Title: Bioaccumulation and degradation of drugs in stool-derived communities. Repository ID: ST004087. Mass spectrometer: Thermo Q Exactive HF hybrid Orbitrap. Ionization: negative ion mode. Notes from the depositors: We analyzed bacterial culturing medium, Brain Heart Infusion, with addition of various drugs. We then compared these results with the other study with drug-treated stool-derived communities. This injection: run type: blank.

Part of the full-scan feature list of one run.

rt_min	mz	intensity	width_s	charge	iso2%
1.78	336.8589	2.9e5	24	-	-
1.79	340.8356	2.6e5	34	-	-
1.79	91.0028	3.4e6	1	-	-
1.79	112.9847	9.0e6	5	-	-
1.79	128.0345	1.8e6	1	-	-
1.79	130.0866	1.4e6	1	-	-
1.79	94.9941	8.1e5	9	-	-
1.82	91.0028	3.5e6	4	-	-
1.82	130.0866	1.5e6	3	-	-
1.83	61.9874	1.1e6	2	-	-
1.84	128.0345	1.7e6	7	-	-
1.85	61.9874	1.0e6	1	-	-
1.86	161.0449	8.7e5	7	1	-
1.88	146.9379	1.9e6	5	-	-
1.88	61.9874	1.0e6	4	-	-
1.91	112.9847	8.9e6	5	-	-
1.91	91.0028	3.4e6	4	-	-
1.92	130.0866	1.5e6	5	-	-
1.95	91.0028	3.3e6	2	-	-
1.95	128.0345	1.6e6	1	-	-
1.96	61.9874	1.1e6	4	-	-
1.97	112.9847	8.7e6	3	-	-
1.97	116.9279	6.1e5	1	-	-
1.98	146.9379	1.7e6	3	-	-
1.98	94.9941	4.0e5	4	-	-
1.99	128.0345	1.7e6	3	-	-
1.99	130.0866	1.6e6	4	-	-
2.00	160.8414	1.5e6	6	-	-
2.01	116.0709	6.7e5	17	-	-
2.01	130.0865	1.6e6	1	-	-
2.02	128.0345	1.5e6	1	-	-
2.03	112.9847	9.0e6	2	-	-
2.03	91.0028	3.4e6	4	-	-
2.03	61.9874	1.2e6	6	-	-
2.04	146.9379	1.5e6	2	-	-
2.04	112.9847	8.8e6	2	-	-
2.04	130.0866	1.6e6	2	-	-
2.04	128.0345	1.5e6	5	-	-
2.05	91.0028	3.5e6	2	-	-
2.06	94.9941	3.7e5	5	-	-
2.06	116.9277	6.8e5	29	-	-
2.07	112.9847	8.4e6	1	-	-
2.07	116.0708	7.1e5	8	-	-
2.08	146.9379	1.4e6	3	-	-
2.10	91.0028	3.5e6	2	-	-
2.10	112.9847	8.7e6	2	-	-
2.10	130.0866	1.7e6	4	-	-
2.12	91.0027	3.2e6	2	-	-
2.12	94.9941	3.0e5	6	-	-
2.12	160.8414	3.0e6	6	-	-
2.14	61.9874	1.2e6	4	-	-
2.14	68.9948	8.8e5	4	-	-
2.16	116.0708	7.0e5	4	-	-
2.16	91.0028	3.6e6	3	-	-
2.16	130.0865	1.7e6	3	-	-
2.16	128.0345	1.5e6	4	-	-
2.17	140.9853	2.9e5	26	-	-
2.18	160.8414	4.4e6	3	-	-
2.18	61.9874	1.2e6	2	-	-
2.20	91.0028	3.8e6	2	-	-
2.20	187.8605	2.9e6	3	1	61
2.20	240.8551	2.7e5	2	-	-
2.22	219.8450	6.0e5	4	-	-
2.22	61.9874	4.5e5	2	-	-
2.22	127.0253	3.4e5	2	-	-
2.22	255.8222	8.5e6	3	-	-
2.22	130.0865	1.8e6	4	-	-
2.22	161.8417	7.4e5	4	-	-
2.22	108.9010	4.4e5	3	-	-
2.22	261.8132	4.2e5	3	-	-
2.22	221.8421	3.9e5	3	-	-
2.22	128.9983	2.6e5	3	-	-
2.23	160.8414	2.9e7	4	-	-
2.23	162.8384	2.7e7	4	1	32
2.23	197.8075	1.9e7	3	1	49
2.23	195.8105	1.6e7	3	-	-
2.23	257.8191	8.8e6	3	-	-
2.23	259.8162	3.1e6	3	-	-
2.23	201.8016	1.9e6	3	-	-
2.23	128.0345	1.7e6	4	-	-
2.23	158.8460	1.6e6	4	-	-
2.23	94.9241	1.2e6	3	-	-
2.23	193.8151	8.0e5	3	-	-
2.23	256.8219	6.4e5	3	-	-
2.23	205.8392	6.3e5	2	-	-
2.23	258.8189	6.2e5	3	1	34
2.23	207.8363	5.7e5	3	-	-
2.23	253.8267	5.0e5	3	-	-
2.23	196.8108	3.8e5	3	-	-
2.24	91.0027	4.7e6	2	1	-
2.24	92.9271	1.7e6	3	-	-
2.24	148.0430	2.7e5	39	-	-
2.24	164.0711	9.1e5	39	-	-
2.24	166.8324	8.6e5	4	-	-
2.25	130.0865	1.8e6	7	-	-
2.25	315.8333	8.4e5	2	1	73
2.26	187.8605	3.6e6	3	1	69
2.26	170.8702	1.2e6	3	1	58
2.26	126.8801	6.4e5	3	-	-
2.26	238.8581	5.3e5	3	-	-
2.26	191.8545	4.1e5	3	-	-
2.26	141.8672	4.0e5	3	-	-
2.26	118.0501	3.9e5	29	-	-
2.26	240.8551	3.8e5	3	-	-
2.26	128.8772	3.6e5	11	-	-
2.29	231.9315	1.5e6	3	-	-
2.29	208.1136	1.4e6	2	1	-
2.29	354.0444	7.1e5	3	1	-
2.29	276.1015	3.9e5	2	-	-
2.29	187.9413	3.2e5	3	-	-
2.30	112.9847	9.2e6	2	-	-
2.32	91.0028	3.8e6	4	-	-
2.32	89.0235	3.2e5	33	-	-
2.32	112.9847	9.4e6	4	-	-
2.33	91.0028	3.7e6	1	-	-
2.33	240.9107	4.6e5	9	-	-
2.34	160.8415	6.5e6	4	-	-
2.34	128.0345	1.8e6	6	-	-
2.35	126.8802	6.3e5	2	-	-
2.36	146.9379	2.7e6	4	-	-
2.36	180.8991	1.1e6	9	-	-
2.36	182.8961	3.9e5	9	-	-
2.37	136.9090	6.0e5	9	1	-
2.37	235.9260	2.7e5	21	-	-
2.37	330.8070	2.7e5	7	1	32
2.38	112.9847	9.3e6	3	-	-
2.38	91.0028	3.5e6	3	-	-
2.38	68.9948	1.0e6	2	-	-
2.38	376.8125	4.1e5	7	1	-
2.38	336.8589	3.7e5	8	-	-
2.40	190.9280	4.8e6	13	-	-
2.40	386.8414	1.5e6	7	-	-
2.40	340.8356	6.4e5	7	-	-
2.40	188.9326	3.0e5	12	-	-
2.41	146.9379	3.0e6	7	1	-
2.41	102.9479	5.5e5	10	-	-
2.41	128.0345	2.2e6	4	-	-
2.41	408.8232	2.9e5	11	-	-
2.42	119.0341	3.9e5	3	-	-
2.42	272.8830	2.8e5	12	-	-
2.44	61.9874	2.3e6	8	-	-
2.44	113.0064	2.9e5	12	-	-
2.44	286.9509	2.9e5	3	-	-
2.44	302.0243	2.1e6	2	1	3
2.44	68.9948	1.0e6	8	-	-
2.44	291.9956	4.8e5	2	-	-
2.44	208.9343	4.7e5	3	-	-
2.44	156.0933	3.8e5	2	-	-
2.45	119.0341	6.6e5	8	1	-
2.46	132.8671	7.5e5	14	-	-
2.46	134.8643	4.9e5	14	-	-
2.46	100.9327	3.5e5	1	-	-
2.46	231.9315	9.9e6	4	-	-
2.46	187.9413	1.9e6	4	-	-
2.46	232.9318	1.0e6	4	1	-
2.46	229.9371	5.0e5	4	1	23
2.46	325.8622	2.8e5	5	1	35
2.46	233.9298	2.7e5	4	-	-
2.47	116.9276	4.7e6	2	-	-
2.47	335.8911	9.0e5	8	1	9
2.48	115.9199	3.2e6	2	-	-
2.48	117.9278	8.3e5	2	-	-
2.49	194.9054	2.9e6	5	-	-
2.49	273.8912	1.4e6	5	-	-
2.49	213.8795	5.8e5	3	-	-
2.49	134.8938	4.7e5	3	-	-
2.49	177.9025	4.5e5	5	1	-
2.49	223.9083	3.2e5	6	-	-
2.50	195.9054	4.7e5	4	1	-
2.50	98.9710	3.5e5	5	-	-
2.50	91.0028	3.4e6	3	-	-
2.50	117.9278	9.1e5	4	-	-
2.50	258.9159	6.2e5	14	-	-
2.50	128.9587	3.5e5	8	-	-
2.50	274.8910	2.8e5	5	1	-
2.51	116.9277	7.9e6	8	1	-
2.51	270.0524	3.3e5	2	-	-
2.51	286.9509	2.7e5	3	-	-
2.52	172.9573	8.6e5	8	-	-
2.52	114.9332	4.2e5	15	-	-
2.52	102.9559	2.9e5	5	-	-
2.53	112.9847	1.4e7	8	1	-
2.53	326.9034	6.3e5	7	1	-
2.53	218.9632	3.9e5	8	-	-
2.53	99.9249	6.8e5	4	1	4
2.53	394.8907	6.0e5	5	-	-
2.53	117.9182	3.0e5	7	-	-
2.54	115.9198	9.9e6	3	-	-
2.54	118.9233	6.3e5	8	-	-
2.54	132.9226	6.3e5	7	-	-
2.54	113.9254	5.0e5	6	-	-
2.54	184.9154	4.5e5	8	-	-
2.55	100.9327	1.0e7	7	-	-
2.55	144.9227	6.7e6	5	1	1
2.55	116.9201	1.1e6	7	1	-
2.55	101.9328	1.1e6	4	1	-
2.55	145.9229	7.3e5	8	1	-
2.55	129.9749	5.0e5	4	-	-
2.55	142.9282	3.5e5	7	-	-
2.55	102.9311	2.8e5	7	-	-
